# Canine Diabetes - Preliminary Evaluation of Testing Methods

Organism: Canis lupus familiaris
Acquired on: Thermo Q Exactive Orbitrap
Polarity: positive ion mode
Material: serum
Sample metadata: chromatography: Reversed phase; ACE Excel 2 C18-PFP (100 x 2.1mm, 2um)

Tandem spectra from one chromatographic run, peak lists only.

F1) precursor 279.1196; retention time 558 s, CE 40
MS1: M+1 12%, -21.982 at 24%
115.103:5 164.147:6 168.158:6 276.197:6 279.120:100

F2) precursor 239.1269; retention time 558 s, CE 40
52.840:86 57.405:87 95.085:91 98.196:87 106.917:87 206.672:100

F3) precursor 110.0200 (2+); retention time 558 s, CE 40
56.965:2 66.491:2 72.937:6 76.515:4 77.999:4 85.520:3 86.007:3 86.506:3 87.004:100 87.506:4 88.004:3 90.948:3 96.009:30 97.010:4 98.512:5 113.963:27 131.974:20

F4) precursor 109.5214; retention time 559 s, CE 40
72.937:6 77.999:6 86.007:5 87.004:100 90.948:4 96.009:21

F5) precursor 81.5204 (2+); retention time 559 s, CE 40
54.034:17 56.965:100 58.286:15 59.664:14 64.524:15 65.586:16 67.510:65 76.515:86 123.663:12 163.486:15

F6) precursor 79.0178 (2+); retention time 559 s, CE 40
55.743:15 56.965:100 60.045:79 61.040:15 62.486:15 66.638:15 67.510:63 75.407:14 76.515:36 92.077:22 100.016:16 101.560:17 126.105:18

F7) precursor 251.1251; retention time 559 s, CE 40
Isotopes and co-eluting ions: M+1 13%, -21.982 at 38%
91.287:20 162.914:23 202.216:21 251.123:100

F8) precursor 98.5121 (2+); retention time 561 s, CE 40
56.050:13 56.965:100 57.045:59 57.053:15 72.006:12 72.044:17 72.069:12 76.515:15 82.677:11 87.004:75 95.651:12 113.964:24 147.079:11 162.196:13

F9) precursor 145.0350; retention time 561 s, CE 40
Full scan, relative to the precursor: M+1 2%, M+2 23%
56.965:2 60.958:2 62.929:29 78.997:6 81.014:6 84.960:13 90.019:6 97.008:31 99.003:4 102.970:4 121.966:45 122.019:100

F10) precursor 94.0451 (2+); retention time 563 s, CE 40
50.516:3 59.521:21 60.022:3 62.024:3 68.527:15 71.029:100 71.530:14 72.028:7 77.532:2 80.034:51 80.535:7 81.033:4 82.537:9 91.542:2 100.024:4 118.035:3

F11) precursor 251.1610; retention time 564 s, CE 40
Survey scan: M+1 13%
109.896:10 213.876:8 251.161:100

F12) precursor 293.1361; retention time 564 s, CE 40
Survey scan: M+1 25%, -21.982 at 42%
61.519:80 88.139:86 92.921:88 115.705:100 127.784:97 208.546:95

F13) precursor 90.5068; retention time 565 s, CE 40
55.865:7 56.965:100 57.926:8 67.510:39 76.515:81 81.832:7

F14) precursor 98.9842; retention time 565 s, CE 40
56.965:19 72.044:6 87.004:9 98.984:100

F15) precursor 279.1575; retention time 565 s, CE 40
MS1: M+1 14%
51.291:15 80.004:16 89.797:17 135.717:19 165.091:100 181.448:18 274.356:18

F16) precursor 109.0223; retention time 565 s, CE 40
72.937:4 74.998:3 77.999:5 86.006:9 87.004:100 90.948:3 96.009:23

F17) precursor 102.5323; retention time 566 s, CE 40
56.965:100 60.045:3 61.040:7 79.018:30 88.023:34 97.029:4

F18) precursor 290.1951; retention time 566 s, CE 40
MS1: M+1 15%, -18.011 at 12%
55.521:95 64.736:75 67.431:86 71.718:74 79.138:81 92.077:100 92.605:83 100.300:76 100.505:99 102.411:81 109.223:78 120.752:100 121.546:80 148.108:82

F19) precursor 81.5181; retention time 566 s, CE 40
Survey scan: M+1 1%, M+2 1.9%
50.728:10 54.034:11 56.965:100 67.510:62 76.515:55 78.726:8

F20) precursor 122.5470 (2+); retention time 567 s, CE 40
56.965:83 58.505:10 67.510:38 70.013:7 76.515:38 79.018:74 79.520:3 85.521:5 88.023:100 88.525:4 90.526:4 97.028:9 99.531:5

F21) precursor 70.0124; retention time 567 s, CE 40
69.045:100 70.029:5 70.040:4 70.048:7 70.065:15

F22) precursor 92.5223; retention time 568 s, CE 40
57.628:100 67.592:96

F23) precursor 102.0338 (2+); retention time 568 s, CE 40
56.965:100 58.505:10 59.061:3 60.045:21 61.040:6 67.510:40 76.515:44 79.018:31 85.520:6 88.023:35 97.028:6

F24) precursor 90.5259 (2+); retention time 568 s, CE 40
55.082:8 56.965:100 58.505:9 67.510:45 76.515:81 93.881:8 174.572:9

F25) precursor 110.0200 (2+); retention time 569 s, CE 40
72.937:5 75.496:2 76.515:3 77.999:5 85.521:3 86.007:3 86.506:4 87.004:100 87.505:6 88.004:2 90.948:2 96.009:29 97.010:4 98.512:7 113.963:29 131.974:20

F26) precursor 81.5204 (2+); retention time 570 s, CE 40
56.468:19 56.965:100 67.510:35 72.737:20 76.515:75 108.961:19 110.942:19

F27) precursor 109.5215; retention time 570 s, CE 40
72.937:6 74.998:2 77.999:7 86.007:5 87.004:100 90.948:4 96.009:24

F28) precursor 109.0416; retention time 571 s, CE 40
72.937:6 74.998:2 77.999:5 84.003:2 86.007:13 87.004:100 90.948:3 96.009:30

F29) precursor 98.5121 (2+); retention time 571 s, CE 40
56.965:96 57.045:62 72.045:20 72.937:14 74.892:11 75.256:12 76.515:24 87.004:100 88.167:11 96.010:16 97.009:11 103.463:10 113.964:26 116.127:11 131.975:20

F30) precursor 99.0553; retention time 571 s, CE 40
50.069:45 52.956:54 56.965:100 57.045:47 72.044:52 76.883:41 87.004:59

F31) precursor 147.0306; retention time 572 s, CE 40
56.965:11 64.928:83 84.045:12 92.077:6 97.008:20 122.019:6 123.964:100 124.015:71 142.025:13

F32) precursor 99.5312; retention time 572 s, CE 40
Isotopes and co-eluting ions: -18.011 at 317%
56.965:84 83.013:100 87.005:58

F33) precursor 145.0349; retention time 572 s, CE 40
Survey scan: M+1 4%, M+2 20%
56.965:3 60.958:5 60.986:2 62.929:43 78.997:3 81.014:5 84.959:14 90.020:11 97.008:30 99.003:5 102.970:3 121.966:67 122.019:100 145.035:2

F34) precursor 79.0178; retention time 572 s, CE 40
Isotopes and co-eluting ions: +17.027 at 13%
50.155:23 52.019:39 56.965:75 58.647:22 60.045:100 76.515:29

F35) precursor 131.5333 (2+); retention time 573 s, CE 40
56.965:19 60.045:8 76.515:37 77.013:10 85.521:37 86.018:7 87.004:80 87.505:7 88.004:54 88.023:20 89.002:11 96.009:17 97.009:100 97.028:13 98.007:26 99.512:19 106.015:14 108.517:9 113.964:13 115.964:15 116.972:9 133.975:16

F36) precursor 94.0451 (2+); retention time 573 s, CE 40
50.516:2 59.521:17 62.024:3 68.527:15 71.029:100 71.530:12 72.028:6 80.034:50 80.535:7 81.033:4 82.537:8 89.040:2 100.024:3 118.035:3

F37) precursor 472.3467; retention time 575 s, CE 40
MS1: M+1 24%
59.049:100 79.002:19 279.717:21 384.967:20

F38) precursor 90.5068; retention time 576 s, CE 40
50.087:9 56.965:100 57.799:7 58.505:8 63.827:7 65.839:7 67.510:50 76.515:63

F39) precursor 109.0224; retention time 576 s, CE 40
72.937:4 77.999:5 86.006:10 87.004:100 90.948:3 95.012:3 96.009:28

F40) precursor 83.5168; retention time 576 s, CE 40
52.057:23 53.708:27 54.274:26 56.050:100 73.247:25

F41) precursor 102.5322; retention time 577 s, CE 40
56.965:100 60.045:4 61.040:7 79.018:20 88.023:31 97.028:5

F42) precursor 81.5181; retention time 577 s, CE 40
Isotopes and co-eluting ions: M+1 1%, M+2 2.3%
54.034:17 56.965:100 68.923:12

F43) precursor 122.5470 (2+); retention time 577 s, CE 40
56.965:79 58.505:9 67.510:40 70.013:7 76.515:38 79.018:76 79.520:3 85.521:5 88.023:100 88.525:4 90.526:4 97.029:10 99.531:5

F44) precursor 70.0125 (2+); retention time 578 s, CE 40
53.962:78 138.644:100

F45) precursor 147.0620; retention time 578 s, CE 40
56.965:9 64.927:76 84.044:6 97.007:15 104.908:4 122.019:4 123.964:100 124.015:50 142.025:5

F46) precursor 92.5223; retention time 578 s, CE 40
60.958:100 63.158:71 65.548:76 72.080:71 78.512:87 79.375:70

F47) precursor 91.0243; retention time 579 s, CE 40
54.858:10 56.965:100 64.697:8 67.510:39 76.515:55 85.521:15

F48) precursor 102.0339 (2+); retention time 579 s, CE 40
56.965:100 58.505:13 59.061:5 60.045:28 61.040:7 67.510:43 76.515:49 79.018:22 85.520:9 88.023:38 97.029:3

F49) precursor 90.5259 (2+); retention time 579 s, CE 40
54.085:9 56.965:100 60.813:10 67.510:51 74.620:10 76.515:73 85.520:10 132.979:9

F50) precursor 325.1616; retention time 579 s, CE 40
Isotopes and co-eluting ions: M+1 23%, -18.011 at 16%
56.607:66 57.810:66 58.065:100 58.806:72 77.452:69 183.018:69 184.878:64 279.571:66

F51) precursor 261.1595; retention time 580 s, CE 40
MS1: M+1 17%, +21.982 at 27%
61.735:17 75.530:16 83.746:18 160.076:100

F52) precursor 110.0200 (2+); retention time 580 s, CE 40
72.937:6 75.496:2 77.999:4 85.521:3 86.007:2 86.506:4 87.004:100 87.506:5 90.948:4 96.009:29 97.010:4 98.512:5 113.963:32 131.974:19

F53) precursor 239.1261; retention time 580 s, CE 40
54.058:85 107.920:100 169.905:90 196.043:95

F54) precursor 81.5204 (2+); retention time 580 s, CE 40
55.219:16 56.965:100 62.674:17 67.510:18 76.515:33 79.096:17 89.640:19 96.526:17 97.455:18 139.665:17

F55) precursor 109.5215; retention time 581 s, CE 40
72.937:6 74.998:2 77.999:5 86.006:6 87.004:100 90.948:3 96.009:28

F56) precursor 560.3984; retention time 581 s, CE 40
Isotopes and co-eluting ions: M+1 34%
59.050:100 89.060:92 119.983:42 127.119:38 304.922:44

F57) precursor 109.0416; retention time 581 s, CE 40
72.937:4 74.998:3 77.999:3 84.003:2 86.007:10 87.004:100 90.948:2 95.012:2 96.009:25

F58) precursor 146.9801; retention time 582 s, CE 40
55.057:5 56.965:18 58.087:5 64.927:87 78.880:5 97.008:8 109.102:5 118.065:22 119.071:10 123.023:5 123.964:100 124.015:55 142.025:23

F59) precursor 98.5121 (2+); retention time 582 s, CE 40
56.783:14 56.965:90 57.045:78 58.029:12 61.581:11 68.222:13 72.243:11 76.516:13 81.536:13 87.004:100 96.010:15 96.259:11 113.963:32 116.994:18 131.975:14 146.645:13 149.627:14 185.259:14 190.297:12

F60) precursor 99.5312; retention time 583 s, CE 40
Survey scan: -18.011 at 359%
50.952:47 55.055:49 56.965:100 87.005:50 87.011:49 96.887:49

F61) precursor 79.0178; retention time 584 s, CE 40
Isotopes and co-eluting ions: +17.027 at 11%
51.722:43 52.019:88 56.965:89 60.045:100 76.067:42

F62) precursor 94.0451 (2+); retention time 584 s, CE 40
50.516:2 58.998:2 59.521:22 60.022:3 62.024:3 68.527:16 71.029:100 71.530:12 72.028:9 77.532:3 80.034:61 80.535:7 81.033:4 82.537:10 89.040:3 91.543:3 100.024:5 118.035:3

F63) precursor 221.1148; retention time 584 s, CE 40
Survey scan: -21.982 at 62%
52.074:86 55.924:88 83.086:97 174.985:100
